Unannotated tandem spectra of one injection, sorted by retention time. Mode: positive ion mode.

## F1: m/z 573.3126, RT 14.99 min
vs >60%:
345.241
m 5-25%:
81.031 / 125.057 / 213.055 / 243.171 / 346.245 / 349.143
w <5%:
183.104 / 228.077 / 251.069 / 276.977 / 347.019 / 347.243 / 364.025

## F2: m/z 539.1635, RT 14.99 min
vs >60%:
281.079
m 5-25%:
180.956 / 213.055 / 277.014 / 282.080 / 297.113 / 299.096 / 300.044 / 331.045 / 349.058 / 385.066 / 403.084 / 419.115 / 507.490

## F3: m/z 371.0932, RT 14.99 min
vs >60%:
213.055 / 347.022
s 25-60%:
329.011
m 5-25%:
168.057 / 184.052 / 185.060 / 218.971 / 229.085 / 265.053 / 276.978 / 285.019 / 303.030 / 330.017 / 348.021

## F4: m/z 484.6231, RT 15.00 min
vs >60%:
259.097
s 25-60%:
213.056 / 229.086 / 370.089 / 379.092
m 5-25%:
230.092 / 243.107 / 255.072 / 260.102 / 284.980 / 302.995 / 321.000 / 369.104 / 380.091

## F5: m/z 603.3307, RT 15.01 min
vs >60%:
213.055 / 345.240
s 25-60%:
228.077 / 243.173 / 346.240 / 374.006
m 5-25%:
81.032 / 185.060 / 214.056 / 229.082 / 244.175 / 349.141 / 386.107 / 491.139

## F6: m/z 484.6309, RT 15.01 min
vs >60%:
229.087 / 259.096 / 370.086
s 25-60%:
213.055 / 379.086
m 5-25%:
175.037 / 230.090 / 256.047 / 260.101 / 265.053 / 273.079 / 286.014 / 369.088 / 380.096

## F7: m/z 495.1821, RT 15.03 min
vs >60%:
265.083
s 25-60%:
251.069 / 267.099
m 5-25%:
266.087 / 269.078
w <5%:
199.074 / 213.054 / 214.059 / 227.080 / 252.071 / 268.104 / 285.113 / 378.104 / 385.095

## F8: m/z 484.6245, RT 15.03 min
vs >60%:
259.096
s 25-60%:
213.055 / 229.049 / 229.086 / 370.083 / 379.090
m 5-25%:
175.040 / 185.059 / 189.058 / 227.069 / 260.102 / 301.018 / 369.109 / 379.118

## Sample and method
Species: Citrus sinensis
Acquired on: maXis 4G
Preparation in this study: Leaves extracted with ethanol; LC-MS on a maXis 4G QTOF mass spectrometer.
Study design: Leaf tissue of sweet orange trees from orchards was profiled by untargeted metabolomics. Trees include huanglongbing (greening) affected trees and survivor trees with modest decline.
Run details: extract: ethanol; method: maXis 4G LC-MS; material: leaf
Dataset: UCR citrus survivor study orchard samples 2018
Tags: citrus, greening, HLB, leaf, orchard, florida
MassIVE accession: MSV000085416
